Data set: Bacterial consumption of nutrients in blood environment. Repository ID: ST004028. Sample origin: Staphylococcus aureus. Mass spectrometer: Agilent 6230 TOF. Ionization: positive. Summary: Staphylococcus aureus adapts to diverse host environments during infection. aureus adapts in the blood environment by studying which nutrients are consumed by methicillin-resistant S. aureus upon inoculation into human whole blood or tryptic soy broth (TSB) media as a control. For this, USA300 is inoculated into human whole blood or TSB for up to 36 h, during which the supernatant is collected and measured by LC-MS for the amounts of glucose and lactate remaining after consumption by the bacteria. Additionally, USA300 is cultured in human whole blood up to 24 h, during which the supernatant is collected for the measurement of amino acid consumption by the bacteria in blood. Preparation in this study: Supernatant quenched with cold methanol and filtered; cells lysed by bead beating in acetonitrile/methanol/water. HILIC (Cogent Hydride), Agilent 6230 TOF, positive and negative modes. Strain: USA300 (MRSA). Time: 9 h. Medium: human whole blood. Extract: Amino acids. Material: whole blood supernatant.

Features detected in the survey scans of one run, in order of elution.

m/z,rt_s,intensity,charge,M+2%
223.095,870,1.5e4,-,-
191.065,871,8.5e3,-,-
327.115,872,8.3e3,-,-
272.091,872,8.0e3,-,-
302.970,872,7.8e3,-,-
263.174,873,9.9e3,-,-
277.148,873,9.7e3,-,-
307.262,873,8.8e3,-,-
182.103,874,2.0e4,-,-
279.147,874,1.3e4,-,-
266.150,874,8.3e3,-,-
232.105,876,9.4e3,-,-
520.343,876,8.0e3,-,-
235.122,878,1.5e4,-,-
171.093,878,1.4e4,-,-
216.079,878,8.1e3,-,-
296.164,878,6.8e3,-,-
158.968,879,1.0e4,-,-
142.082,879,7.5e3,-,-
246.069,880,1.4e4,-,-
233.090,880,1.0e4,-,-
246.124,880,9.5e3,-,-
276.083,880,7.1e3,-,-
322.191,881,1.8e4,-,-
313.994,881,8.1e3,-,-
182.107,882,2.2e4,-,-
271.110,882,1.5e4,-,-
281.158,883,1.1e4,-,-
144.116,884,1.3e4,-,-
228.197,884,8.2e3,-,-
351.186,884,7.3e3,-,-
273.090,884,7.0e3,-,-
248.094,885,1.1e4,-,-
191.061,885,7.7e3,-,-
199.127,885,7.5e3,-,-
237.111,886,2.6e4,-,-
228.100,886,2.0e4,-,-
115.081,886,1.2e4,-,-
235.127,888,1.6e4,-,-
339.189,888,7.0e3,-,-
291.113,889,7.1e3,-,-
56.975,890,1.1e4,-,-
222.110,890,1.0e4,-,-
323.174,890,7.8e3,-,-
351.181,891,8.5e3,-,-
281.159,892,1.1e4,-,-
323.169,892,7.0e3,-,-
315.030,893,7.9e3,-,-
302.972,893,7.3e3,-,-
203.059,894,1.5e4,-,-
279.150,894,1.4e4,-,-
327.136,894,7.3e3,-,-
254.109,894,7.0e3,-,-
252.986,895,1.2e4,-,-
307.138,895,9.1e3,-,-
112.552,896,1.3e4,-,-
266.143,896,7.8e3,-,-
252.990,897,1.2e4,-,-
170.079,897,1.0e4,-,-
223.094,898,1.5e4,-,-
285.101,898,1.1e4,-,-
222.113,898,9.7e3,-,-
399.248,898,7.9e3,-,-
189.060,899,8.8e3,-,-
280.175,900,8.7e3,-,-
295.207,901,1.8e4,-,-
76.034,901,1.6e4,-,-
246.068,901,1.4e4,-,-
305.130,901,8.6e3,-,-
199.131,901,7.5e3,-,-
236.088,902,9.9e3,-,-
104.060,902,7.1e3,-,-
307.142,903,9.3e3,-,-
236.137,903,6.7e3,-,-
248.091,905,1.1e4,-,-
281.156,905,1.0e4,-,-
327.140,905,8.3e3,-,-
265.176,906,1.2e4,-,-
216.076,906,8.1e3,-,-
200.029,907,9.6e3,-,-
266.148,907,7.5e3,-,-
273.168,907,6.8e3,-,-
216.081,908,7.5e3,-,-
254.108,908,7.2e3,-,-
213.145,909,9.8e3,-,-
272.095,909,7.7e3,-,-
158.968,910,1.0e4,-,-
305.134,910,8.2e3,-,-
182.989,910,7.4e3,-,-
335.188,910,6.6e3,-,-
233.087,911,1.1e4,-,-
56.976,911,1.0e4,-,-
171.093,912,1.5e4,-,-
279.146,912,1.4e4,-,-
112.552,912,1.2e4,-,-
263.167,912,9.5e3,-,-
302.969,912,8.2e3,-,-
315.030,912,8.2e3,-,-
191.063,912,7.9e3,-,-
276.084,912,7.9e3,-,-
215.120,913,2.4e4,-,-
383.152,913,2.2e4,-,-
294.016,913,1.0e4,-,-
339.209,913,6.7e3,-,-
271.106,914,1.5e4,-,-
246.068,914,1.4e4,-,-
249.185,914,1.4e4,-,-
313.994,914,8.5e3,-,-
182.993,915,7.9e3,-,-
254.112,915,7.4e3,-,-
178.125,916,3.2e4,-,-
278.209,916,1.8e4,-,-
158.968,916,1.1e4,-,-
252.987,916,1.0e4,-,-
159.013,916,1.0e4,-,-
262.092,916,8.4e3,-,-
293.148,917,2.0e4,-,-
175.027,917,1.2e4,-,-
76.037,919,1.5e4,-,-
203.059,919,1.4e4,-,-
192.078,919,8.5e3,-,-
280.168,919,7.4e3,-,-
278.213,920,1.9e4,-,-
203.096,920,7.1e3,-,-
295.154,921,2.9e4,-,-
200.034,921,9.2e3,-,-
113.048,921,8.6e3,-,-
182.990,921,7.5e3,-,-
281.162,922,1.1e4,-,-
263.172,922,9.1e3,-,-
230.174,922,7.2e3,-,-
250.181,923,2.6e4,-,-
223.098,923,1.4e4,-,-
276.085,923,7.8e3,-,-
142.079,923,7.8e3,-,-
297.157,923,7.3e3,-,-
266.145,924,7.5e3,-,-
236.136,925,6.7e3,-,-
279.142,926,1.3e4,-,-
189.058,926,7.8e3,-,-
221.112,928,3.1e4,-,-
171.091,928,1.5e4,-,-
235.125,929,1.5e4,-,-
203.063,929,1.4e4,-,-
251.117,930,1.8e4,-,-
302.973,930,7.5e3,-,-
296.162,930,6.7e3,-,-
279.212,931,7.0e3,-,-
276.079,931,6.9e3,-,-
115.080,933,1.1e4,-,-
221.116,934,3.1e4,-,-
132.099,934,1.7e4,-,-
322.185,934,1.5e4,-,-
142.078,934,8.2e3,-,-
291.109,935,7.4e3,-,-
127.068,938,3.4e4,-,-
305.119,938,9.2e3,-,-
399.247,938,8.1e3,-,-
520.347,938,6.9e3,-,-
205.060,939,1.5e4,-,-
285.096,939,9.6e3,-,-
104.059,939,7.1e3,-,-
191.058,940,6.9e3,-,-
179.540,941,1.1e4,-,-
203.061,942,2.0e4,-,-
302.971,942,1.1e4,-,-
115.552,942,7.1e3,-,-
211.092,943,2.1e4,-,-
263.086,943,1.8e4,-,-
205.054,943,1.6e4,-,-
378.951,943,1.5e4,-,-
294.014,943,1.4e4,-,-
188.058,943,1.3e4,-,-
252.990,943,1.3e4,-,-
287.083,943,7.5e3,-,-
231.108,944,3.9e4,-,-
76.033,944,1.8e4,-,-
315.029,944,1.1e4,-,-
222.107,944,1.0e4,-,-
192.099,944,7.1e3,-,-
150.572,944,6.7e3,-,-
254.097,944,6.6e3,-,-
199.019,945,2.9e4,-,-
248.092,945,1.4e4,-,-
184.550,945,1.4e4,-,-
172.087,945,9.1e3,-,-
216.075,945,8.8e3,-,-
172.030,946,1.4e4,-,-
74.527,946,1.3e4,-,-
313.997,946,1.3e4,-,-
175.028,946,1.2e4,-,-
56.975,946,1.2e4,-,-
262.095,946,1.2e4,-,-
232.102,946,1.1e4,-,-
249.092,946,1.1e4,-,-
272.089,946,1.0e4,-,-
302.130,946,7.8e3,-,-
333.024,946,6.6e3,-,-
228.098,947,2.8e4,-,-
246.065,947,2.1e4,-,-
